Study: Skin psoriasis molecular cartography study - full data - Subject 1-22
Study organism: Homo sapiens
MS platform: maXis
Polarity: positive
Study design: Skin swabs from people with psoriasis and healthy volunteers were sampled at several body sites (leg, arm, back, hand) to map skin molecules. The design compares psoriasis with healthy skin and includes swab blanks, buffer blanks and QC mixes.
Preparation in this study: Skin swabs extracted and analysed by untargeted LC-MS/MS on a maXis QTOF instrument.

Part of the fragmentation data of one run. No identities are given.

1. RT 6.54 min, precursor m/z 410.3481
408.2013 45
393.3196 100
379.1870 50
365.8923 54
353.2271 60
313.2713 56
307.2765 43
287.2625 44
282.2341 46
239.1943 78
226.0637 45
217.1183 45
209.1261 43
198.1345 50
179.1042 55
177.1155 42
176.9833 55
169.1588 55
157.1053 42
133.0864 89
129.0581 63
121.1018 50
109.1108 45
95.0842 77
95.0532 47
93.0673 49
90.0637 49
89.0609 50

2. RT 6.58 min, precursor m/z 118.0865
118.0860 100
102.9658 24
96.0090 21

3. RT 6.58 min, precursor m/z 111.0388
111.0399 45
100.0099 14
99.0113 100
97.0305 45
96.0071 50
88.0244 49
87.1074 18
87.0054 61

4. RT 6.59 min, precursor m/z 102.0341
99.5294 100
79.0182 100

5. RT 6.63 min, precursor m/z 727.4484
727.4557 100
725.4302 42
689.3984 47
684.4643 37
675.5376 31
663.4090 31
589.3436 43
556.3174 38
543.3680 38
523.3563 34
451.1716 35
445.2374 31
395.2400 30
349.2329 32
311.2125 35
301.1254 41
284.3418 31
279.1431 33
277.1736 35
264.1610 31
257.1611 39
249.1840 32
221.0876 34
199.1262 36
196.0719 35
171.1145 40
167.1069 38
97.1030 33

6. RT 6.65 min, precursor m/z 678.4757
678.4842 100
661.4753 35
641.4186 35
569.3390 42
545.2699 37
489.3197 37
458.2255 37
455.3418 63
454.3316 37
360.1690 35
273.2329 39
245.1431 35
239.1419 35
237.1754 37
231.1674 34
227.1799 34
219.1765 43
211.1360 38
202.0799 35
191.1017 37
184.0745 38
173.1221 37
162.1359 44
159.1150 37
153.0897 35
151.0842 47
143.0854 43
127.0783 39

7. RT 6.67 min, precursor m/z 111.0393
101.0126 17
97.0130 61
96.0072 100
92.9408 42
88.0246 55
87.0018 38

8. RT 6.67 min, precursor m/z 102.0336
100.0330 21
97.0737 11
97.0302 100
91.0266 30
88.0228 64
80.0341 28
79.0201 37

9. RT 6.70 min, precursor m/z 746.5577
746.5550 100
743.4933 61
723.6206 45
557.2744 44
550.2573 54
506.9689 53
488.6733 52
483.3607 46
479.8148 55
461.2730 49
439.3259 46
399.2378 45
393.3689 46
386.1810 50
385.1732 50
374.3594 55
367.2013 60
340.2160 55
313.2851 46
309.2378 55
296.2296 45
182.1215 51
175.0946 51
172.1060 46
171.1190 50
163.0813 45
111.1133 45
91.0549 45

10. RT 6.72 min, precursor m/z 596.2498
596.2551 23
593.4005 24
583.3407 26
415.2429 25
407.2926 37
383.2816 30
369.1347 44
342.0996 23
341.0982 70
331.2410 26
325.2228 27
319.2256 27
307.1855 25
293.1908 25
241.1596 26
235.1589 27
233.0708 24
233.0267 28
222.1189 25
193.0830 64
177.1100 33
163.0760 100
150.0772 37
150.0711 28
149.0797 27
149.0593 98
147.0816 29
105.0351 25

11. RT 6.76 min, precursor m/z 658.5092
658.5090 100
640.4260 18
485.3696 19
481.2745 15
459.2768 17
451.3338 22
442.3141 20
439.2757 17
435.3181 16
391.2635 15
351.2231 20
313.1759 15
299.2137 18
272.2740 16
233.0692 16
184.0716 16
160.1044 15
159.1174 20
152.8289 15
151.1452 15
151.1110 17
139.1135 20
133.0838 42
131.0757 18
125.1582 16
117.0904 16
99.1134 15
97.1030 15

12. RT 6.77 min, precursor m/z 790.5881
790.5873 100
787.4768 25
735.3197 19
671.3793 19
613.3217 22
598.4123 18
581.4025 18
539.3253 18
517.2979 17
496.7659 17
470.3514 20
407.2575 19
395.1806 19
395.1094 17
378.2194 19
371.1468 19
368.2953 18
354.1838 18
343.2367 19
283.1763 24
264.1189 18
243.2169 21
199.0644 19
189.1252 18
177.1092 22
158.0759 19
117.0926 18
99.1213 19

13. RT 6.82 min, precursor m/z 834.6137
834.6143 72
831.4804 52
797.5643 33
780.3274 35
771.5173 33
724.4557 34
715.4439 41
641.3835 33
607.3602 40
575.5271 38
558.8716 41
493.3121 37
492.3500 50
466.3295 35
453.3450 34
431.3088 36
426.3605 32
353.2196 46
267.1584 39
262.1135 32
244.1420 36
204.1113 63
178.1117 39
167.1044 34
143.1116 35
133.0827 100
114.1302 43
109.1004 34

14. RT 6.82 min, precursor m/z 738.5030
738.5056 100
736.8632 36
736.4315 31
735.5578 27
735.4612 86
731.9338 34
705.5270 34
701.3407 27
600.2722 26
590.8363 27
566.3737 27
565.3569 31
470.3552 31
460.2791 29
454.3402 32
437.3409 29
400.1761 31
367.3197 28
365.1968 39
347.2522 33
335.2296 27
251.1399 31
221.1351 33
171.1114 32
159.1151 39
153.0922 27
149.1504 44
141.1303 28

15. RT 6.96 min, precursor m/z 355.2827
355.2800 100
339.3705 13
338.6595 6
338.3888 10
338.3358 32
338.3083 11
335.2366 12
334.6908 11
333.3061 9
332.3166 15
331.3121 9
321.3305 7
314.6871 13
312.0934 7
290.1672 9
285.1570 7
279.2726 10
267.2589 9
267.0509 8
263.0894 9
261.2065 10
253.2169 16
245.0745 11
239.1971 9
193.1544 8
131.0872 13
122.1014 10
89.0402 10

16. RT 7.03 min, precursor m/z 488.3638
488.3638 100
473.3441 8
468.3188 8
451.3488 6
425.3099 7
425.1705 8
377.3115 7
368.2152 6
359.2111 7
341.3499 6
323.1861 6
318.1738 8
293.1344 6
268.0719 6
213.1497 7
211.0911 6
208.1467 6
203.9889 7
201.1511 9
201.1088 7
199.1205 9
191.1152 8
177.1259 6
173.0252 6
164.7918 6
119.0865 8
91.0549 7
89.0590 7

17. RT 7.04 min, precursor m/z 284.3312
284.3304 100
265.2525 8
253.1314 7
251.1743 10
216.9248 11
168.8873 1
163.0686 3
113.1362 4
85.1041 11

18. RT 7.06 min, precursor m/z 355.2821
355.2806 100
353.3157 13
350.3259 11
346.7000 15
341.1883 10
340.3632 9
340.0326 9
336.9567 9
333.3150 10
332.3019 23
313.2076 10
313.0423 11
311.2826 9
307.3249 14
262.1872 9
249.1149 10
233.2301 17
205.0806 9
183.2150 12
151.1110 12
150.0937 10
147.0840 11
137.0950 11
118.0777 13
115.0891 27
115.0366 12
111.0818 11
99.0698 12

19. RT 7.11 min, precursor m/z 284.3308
284.3294 100
269.2679 7
267.1777 4
259.9998 8
258.2111 5
241.0270 4
233.2181 6
223.2448 7
181.1811 9
164.1545 5
159.0774 5
139.1487 6
113.0686 3
99.0244 6
98.0692 6
97.0677 7

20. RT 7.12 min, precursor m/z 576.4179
576.4150 100
570.3163 7
569.9034 11
539.9860 9
500.3483 8
473.2621 9
439.1176 7
429.3620 10
413.3767 11
396.3712 7
395.3749 11
360.8559 9
309.2867 8
296.1202 7
252.1331 7
245.1353 9
245.0901 7
243.8716 7
243.1705 8
239.1664 10
221.1941 8
217.0157 10
194.9073 8
185.1305 8
177.1128 8
175.1104 8
174.1358 11
109.0318 9

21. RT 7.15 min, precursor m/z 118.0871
118.0868 100
80.1123 16

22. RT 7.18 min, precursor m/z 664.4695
664.4719 100
648.5428 14
647.4076 15
646.7266 15
644.4536 18
631.4575 17
614.7069 14
555.3668 18
525.7838 17
514.3459 14
482.3139 17
477.3322 14
460.3774 14
440.3020 13
426.3115 13
410.2565 13
373.2838 13
349.0588 13
340.1652 15
339.3700 17
337.2004 14
305.1546 13
279.1734 17
157.1228 15
152.1173 17
133.0865 14
129.0898 13
105.0685 19

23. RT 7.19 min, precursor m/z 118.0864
118.0874 100
99.4582 13

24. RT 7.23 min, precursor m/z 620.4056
618.4451 35
617.4531 56
617.4199 34
613.8195 41
578.4348 36
542.4696 44
541.4497 45
540.5076 73
540.4397 100
524.4213 62
523.4184 63
445.3214 34
417.2760 36
399.2141 39
369.1277 35
364.7864 34
313.2289 47
311.1425 40
229.1437 35
222.1205 33
217.1241 33
193.1600 41
163.0796 72
153.0995 46
151.0989 33
129.0580 32
123.1162 38
95.0473 39

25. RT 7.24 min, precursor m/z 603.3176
603.3159 100
601.4706 35
601.4097 57
601.3566 35
601.1537 46
597.7321 56
566.4349 35
484.3544 35
474.2963 40
445.3340 33
437.3418 37
391.2113 35
385.2732 32
377.2731 33
309.2692 39
307.1892 45
295.2178 40
263.1636 35
251.2375 44
229.1527 33
227.1799 33
195.1039 33
175.1078 37
151.1453 35
139.0807 44
131.0713 48
109.1003 35
108.0873 36

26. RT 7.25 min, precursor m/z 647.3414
647.3420 100
645.4134 19
643.7267 11
643.3485 11
593.4078 10
571.4044 10
532.6433 10
491.3360 11
431.2179 12
429.2758 12
421.1633 11
417.3375 13
395.1929 10
347.2114 10
323.1829 11
309.2520 13
298.2108 13
285.1740 10
285.1370 10
284.0906 10
278.2340 11
265.1152 10
182.1243 10
175.1500 12
154.1270 10
145.1019 10
125.0939 12
107.0832 10

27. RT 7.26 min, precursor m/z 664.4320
662.2784 40
654.8557 44
646.8729 48
631.5237 56
631.4537 42
627.4189 58
585.4544 49
584.4771 100
543.2619 46
540.3143 41
529.3771 46
469.3049 46
447.1778 46
441.2074 49
425.3841 49
393.3022 46
391.3609 43
361.2149 56
349.2369 46
295.2589 43
285.2747 45
245.1463 41
231.1372 40
199.1320 40
189.1336 54
157.1028 44
150.1036 42
133.0856 59

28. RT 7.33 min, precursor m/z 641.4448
641.4435 54
627.4080 34
623.4385 100
621.9277 52
606.3705 41
532.4040 46
501.3400 40
455.2638 42
446.3578 42
414.2921 34
406.3152 35
401.3137 36
333.2774 36
309.1725 38
304.1998 40
285.0695 36
268.1825 45
251.1679 45
239.2339 45
239.1816 36
239.1509 37
235.2137 36
179.1078 38
177.1629 38
143.1138 40
127.1093 41
109.1044 45
95.0860 40

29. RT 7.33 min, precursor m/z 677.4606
675.4312 94
673.9519 96
656.4276 96
647.8583 84
578.3625 79
549.5763 81
543.3492 84
478.3395 90
469.9246 74
469.3560 94
355.3294 71
346.0081 76
345.1544 87
331.2011 80
328.2807 84
316.2334 74
309.8846 77
309.2725 74
308.8601 79
285.2273 96
282.1702 76
279.1562 74
273.2490 81
197.1254 100
195.1126 94
193.1653 73
179.0891 81
97.1010 84

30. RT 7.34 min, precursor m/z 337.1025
335.2728 94
329.1385 24
319.2703 70
316.8842 46
298.9971 60
291.2314 66
286.0706 63
282.2871 100
229.0081 52
193.1267 87
95.0841 78

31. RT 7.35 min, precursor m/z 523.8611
523.8632 100
519.0264 39
515.3632 47
509.3976 42
506.3780 37
456.3163 33
417.2350 30
409.3503 36
395.3188 31
391.1953 40
372.1930 37
361.1427 28
342.1951 28
320.1874 29
286.2119 28
283.1796 28
230.1376 31
221.1319 33
212.1350 34
209.1143 33
207.8485 33
195.2098 33
193.1251 38
167.1093 33
133.0869 30
123.0808 33
89.0571 38
83.0878 28

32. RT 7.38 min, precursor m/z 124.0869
124.1107 57
124.0885 100

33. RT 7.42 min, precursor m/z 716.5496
716.5445 99
714.4803 37
713.4733 34
707.7243 35
653.4361 34
575.3402 34
538.4852 36
465.3339 47
451.1924 34
444.3482 64
441.2109 48
439.4005 36
421.3177 36
419.2686 39
321.2447 35
316.1662 40
313.2990 36
291.1940 72
227.1287 39
217.2000 39
217.1063 39
195.1070 38
189.1219 40
177.1153 35
173.1193 44
133.0862 100
103.0748 38
89.0608 40

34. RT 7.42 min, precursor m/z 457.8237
457.8293 81
455.2383 75
449.7990 77
449.3237 58
448.3297 67
447.8080 77
447.3381 89
443.3305 90
403.3113 82
399.3408 67
351.1953 95
349.2067 74
320.1554 67
286.2185 67
273.2588 74
265.1731 93
232.1323 69
203.1790 64
202.8122 60
200.1400 81
191.1784 78
189.0459 70
177.1100 89
176.0771 69
165.1313 70
133.0859 100
114.1045 67
89.0702 95

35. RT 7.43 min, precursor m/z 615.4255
615.4224 100
613.4379 25
612.4356 17
610.9114 17
599.3900 19
587.3325 17
581.4455 19
524.6529 17
523.3287 19
471.3398 17
425.3450 37
419.2718 21
405.2219 17
383.2269 21
365.2456 18
337.1025 27
313.2145 18
311.2544 17
303.1916 20
263.0602 19
259.0964 18
237.1843 20
215.1919 22
201.1453 22
199.1176 22
161.1222 20
149.1307 17
89.0571 18

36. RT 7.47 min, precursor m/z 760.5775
760.5770 100
743.5555 14
717.4948 13
646.3059 10
594.8724 12
483.3858 10
461.2301 10
432.2377 9
419.2353 10
408.2370 11
401.1545 9
369.2802 10
349.1659 9
315.1844 9
285.2951 9
224.0593 10
197.2227 11
191.1015 10
184.0770 9
177.1116 29
160.8549 9
137.0927 10
133.0857 26
125.0582 10
121.0667 14
117.0904 19
113.1388 11
89.0586 9

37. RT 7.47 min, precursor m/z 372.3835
369.2932 21
359.2676 41
355.3729 27
355.0860 24
354.3708 22
353.3499 32
351.6964 21
351.2600 40
350.7591 69
350.2547 100
349.2216 29
324.3613 38
313.2076 34
313.1724 18
310.2523 35
295.1903 25
270.2799 27
268.2607 18
251.1491 24
245.1896 22
231.1460 35
223.0873 52
221.1408 24
202.2210 21
177.1074 33
151.1476 27
112.0286 45
111.1153 35

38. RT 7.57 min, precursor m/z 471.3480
471.3512 56
469.3819 37
469.3644 37
469.3528 43
469.2229 38
455.3391 100
453.3532 38
415.1832 41
411.3230 44
352.3084 42
328.2955 43
296.2914 48
294.2827 43
283.9733 55
281.2462 36
251.0516 56
221.1575 45
219.1824 41
213.1266 54
191.1874 41
163.1322 38
161.1325 39
139.1183 41
133.1016 53
124.0820 67
111.0777 48
97.0639 41
84.0875 39

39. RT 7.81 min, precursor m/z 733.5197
733.5155 100
731.5714 15
731.4670 14
730.5516 38
727.9807 32
725.5068 17
725.0102 21
694.4239 17
615.8552 12
578.2962 13
556.7303 12
486.9918 12
391.7423 14
366.7673 13
344.7486 12
313.3113 21
261.2483 18
222.1413 13
221.1333 21
205.1406 14
199.1235 14
188.1042 13
177.1179 18
133.0889 31
124.0798 12
117.0904 17
98.1047 12
89.0577 31

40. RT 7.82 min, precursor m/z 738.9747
738.9691 100
737.0106 48
736.5270 87
735.9980 87
735.5214 80
705.4792 33
694.4553 42
685.3958 34
657.3810 35
529.3690 43
508.3038 41
467.3387 35
452.7439 38
381.3383 34
337.2525 36
309.2797 45
300.1707 40
217.1563 36
210.1161 42
179.1345 35
178.1143 36
163.1119 36
160.1210 42
149.1017 33
133.0916 33
112.9925 36
101.0984 36
89.0580 64

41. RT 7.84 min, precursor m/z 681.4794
681.4783 46
679.4349 58
678.9707 41
678.4490 55
677.9354 46
629.9958 30
571.8343 33
457.3324 33
399.2683 33
390.2369 38
357.3380 57
342.2764 31
296.7022 32
273.1245 30
271.1273 31
266.1779 37
254.1444 39
252.8819 30
232.1265 31
225.2617 29
177.1658 29
177.1173 33
164.1061 31
133.0864 100
123.9359 29
111.1175 32
102.0682 31
87.0444 34

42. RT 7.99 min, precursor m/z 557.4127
551.3907 27
550.4092 18
549.9128 28
548.8957 100
540.8892 26
539.3917 38
518.3445 25
439.3430 17
433.6819 19
404.0190 21
377.2065 17
363.8040 18
341.7839 17
333.1836 25
331.1691 21
322.7328 23
319.7577 18
313.2729 32
301.1629 31
287.1649 21
243.1459 18
223.1708 17
214.1990 17
161.0720 20
133.0875 24
125.0969 19
89.0628 17
85.1024 20

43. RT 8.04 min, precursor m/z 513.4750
513.4772 77
505.4659 48
504.9614 68
502.3887 54
481.4361 65
477.4377 46
384.8010 100
384.3058 66
375.4094 47
369.3554 43
366.7351 70
364.3670 46
339.3474 61
333.3313 52
309.2420 55
307.7231 42
243.1999 46
232.1694 70
229.0928 51
213.1487 54
191.2128 46
188.1323 43
177.1437 96
148.8289 42
144.0963 55
123.1028 43
97.1158 43
89.0875 51

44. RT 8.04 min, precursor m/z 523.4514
523.4512 100
521.4772 5
521.4349 34
518.3236 4
503.4944 4
442.4365 4
441.4417 5
382.3924 6
353.2726 4
315.3405 11
311.2240 5
309.3288 9
309.2385 4
294.2411 4
286.3286 5
265.1574 9
217.2083 5
212.1311 4
211.1316 9
209.1221 7
187.1806 5
186.1620 4
185.1624 5
172.1487 4
159.1423 5
151.0589 4
106.0957 4
95.0346 5

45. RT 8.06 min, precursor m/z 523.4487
523.4507 100
521.4329 20
520.6616 2
515.6292 2
513.3564 2
509.4943 2
494.8194 3
485.4594 2
479.4746 2
463.4555 2
441.4164 2
381.3833 3
314.3302 2
313.3274 4
267.1694 3
265.1466 2
257.2881 2
245.1819 2
224.0264 2
212.1331 3
211.1332 7
209.1149 2
195.1573 2
177.1405 2
168.0621 2
123.0975 2
121.1203 2
81.0864 2

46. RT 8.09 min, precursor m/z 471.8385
471.8401 43
469.3819 34
463.3291 38
456.3755 56
455.4803 45
455.3712 49
455.3651 47
455.1367 36
366.2723 47
327.1077 37
314.2719 50
313.2728 92
311.2791 35
254.1509 42
227.2097 38
221.1378 40
218.1445 53
217.1419 100
210.1160 39
203.1267 52
202.1023 83
193.0853 35
188.1045 49
162.1383 51
151.1452 36
113.1362 34
106.8959 45
95.0841 40

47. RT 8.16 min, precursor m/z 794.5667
794.5643 100
791.6906 19
790.6226 22
773.5201 23
765.9770 18
760.5837 19
700.5715 24
569.6469 17
521.3571 18
420.2454 21
411.3599 19
395.3071 20
385.2885 18
337.1027 17
321.1380 25
307.1995 17
303.2125 18
302.1922 20
275.1980 20
248.1119 21
177.0545 20
139.1534 26
138.1001 21
133.1046 21
133.0863 17
113.1002 20
95.0511 20
90.0655 17

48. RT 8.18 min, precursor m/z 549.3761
549.3756 100
547.3600 15
547.2583 14
539.1501 12
538.3427 17
531.4049 11
522.8835 11
515.8026 12
515.4053 15
512.3815 13
477.3186 12
378.3472 15
376.1039 10
371.2389 15
368.8297 11
360.8709 15
313.1690 12
305.2932 17
285.2241 14
241.0146 11
229.1978 12
221.1557 14
203.1409 10
187.1453 17
165.0905 12
142.0931 11
133.0960 11
123.1161 14

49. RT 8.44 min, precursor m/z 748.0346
748.0361 100
745.5354 49
744.5352 56
728.6297 48
709.9641 56
709.0004 50
708.5717 50
573.3972 55
506.3383 71
461.1068 46
460.2491 54
454.2554 64
433.1479 47
400.8802 48
394.2055 49
324.8468 45
313.2783 48
272.1917 64
263.1580 51
251.1304 62
227.1230 53
221.1410 53
211.1537 51
175.0966 44
144.0763 49
133.0864 75
117.0970 65
102.0642 61

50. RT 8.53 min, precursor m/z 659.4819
659.4855 68
657.4877 100
641.5587 55
641.4658 71
637.3824 88
624.5182 56
620.3966 55
594.3777 58
455.3723 89
435.3552 60
420.3063 51
353.2788 54
313.2814 68
309.0138 52
244.1353 54
217.0682 56
215.1394 53
199.1260 52
191.1069 51
189.1142 57
185.1168 51
183.1153 50
161.0465 62
149.1331 57
131.0848 60
126.1386 55
117.0904 63
115.0728 53

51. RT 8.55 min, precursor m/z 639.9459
637.9692 39
637.4719 69
637.1257 42
632.4227 43
631.4291 66
628.9445 100
616.3661 40
615.4160 49
595.3527 41
575.3787 40
531.5789 40
481.3837 41
466.8615 43
396.3734 44
387.2578 38
385.2223 51
369.2323 41
295.2006 42
289.1758 39
245.1367 39
243.1487 39
215.1238 38
199.1290 43
188.1069 50
168.1080 39
133.0857 41
109.1024 44
102.0682 49
